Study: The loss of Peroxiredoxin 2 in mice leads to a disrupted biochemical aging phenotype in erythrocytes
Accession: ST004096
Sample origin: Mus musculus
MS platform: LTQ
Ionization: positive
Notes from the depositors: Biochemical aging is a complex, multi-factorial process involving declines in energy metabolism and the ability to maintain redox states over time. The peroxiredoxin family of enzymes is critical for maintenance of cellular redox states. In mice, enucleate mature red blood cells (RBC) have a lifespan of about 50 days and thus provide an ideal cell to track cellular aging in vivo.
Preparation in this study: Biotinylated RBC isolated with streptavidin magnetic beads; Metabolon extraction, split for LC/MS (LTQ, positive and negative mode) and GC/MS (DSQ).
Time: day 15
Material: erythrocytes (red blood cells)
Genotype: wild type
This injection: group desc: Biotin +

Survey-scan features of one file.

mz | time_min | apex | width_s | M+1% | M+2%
600.7 | 0.62 | 3.1e4 | 4 | - | -
239.2 | 0.62 | 2.3e4 | 6 | - | -
869.6 | 0.62 | 1.3e4 | 3 | - | -
994.4 | 0.62 | 1.3e4 | 2 | - | -
140.2 | 0.62 | 1.2e4 | 5 | - | -
676.4 | 0.62 | 1.2e4 | 3 | - | -
928.6 | 0.62 | 1.0e4 | 2 | - | -
514.7 | 0.62 | 8.5e4 | 4 | 20 | -
734.6 | 0.62 | 5.6e4 | 5 | - | -
768.5 | 0.62 | 4.8e4 | 3 | - | -
650.6 | 0.62 | 4.7e4 | 5 | - | -
918.4 | 0.62 | 4.3e4 | 3 | 27 | -
886.5 | 0.62 | 4.0e4 | 4 | 30 | -
870.6 | 0.62 | 2.5e4 | 4 | - | -
566.7 | 0.62 | 2.2e4 | 4 | - | -
597.6 | 0.62 | 1.6e4 | 4 | - | -
954.6 | 0.62 | 1.5e4 | 3 | - | -
952.6 | 0.62 | 1.3e4 | 3 | - | -
782.5 | 0.63 | 8.9e4 | 3 | 29 | -
834.5 | 0.63 | 8.9e4 | 3 | 32 | -
578.6 | 0.63 | 7.3e4 | 3 | 24 | -
580.7 | 0.63 | 5.9e4 | 2 | 27 | -
800.5 | 0.63 | 4.5e4 | 2 | 51 | -
902.5 | 0.63 | 4.4e4 | 3 | - | -
396.8 | 0.63 | 4.1e4 | 4 | - | -
662.5 | 0.63 | 4.0e4 | 3 | 29 | -
802.6 | 0.63 | 3.9e4 | 4 | - | -
428.7 | 0.63 | 3.8e4 | 3 | - | -
852.5 | 0.63 | 3.7e4 | 3 | - | -
664.6 | 0.63 | 3.6e4 | 4 | - | -
842.6 | 0.63 | 2.3e4 | 2 | - | -
809.7 | 0.63 | 2.2e4 | 2 | 76 | -
859.7 | 0.63 | 2.0e4 | 3 | 58 | -
934.3 | 0.63 | 2.0e4 | 2 | 62 | -
791.5 | 0.63 | 1.9e4 | 2 | - | -
691.6 | 0.63 | 1.8e4 | 2 | 47 | -
736.6 | 0.63 | 1.7e4 | 4 | - | -
680.5 | 0.63 | 1.6e4 | 3 | - | -
936.5 | 0.63 | 1.6e4 | 2 | - | -
447.9 | 0.63 | 1.6e4 | 3 | - | -
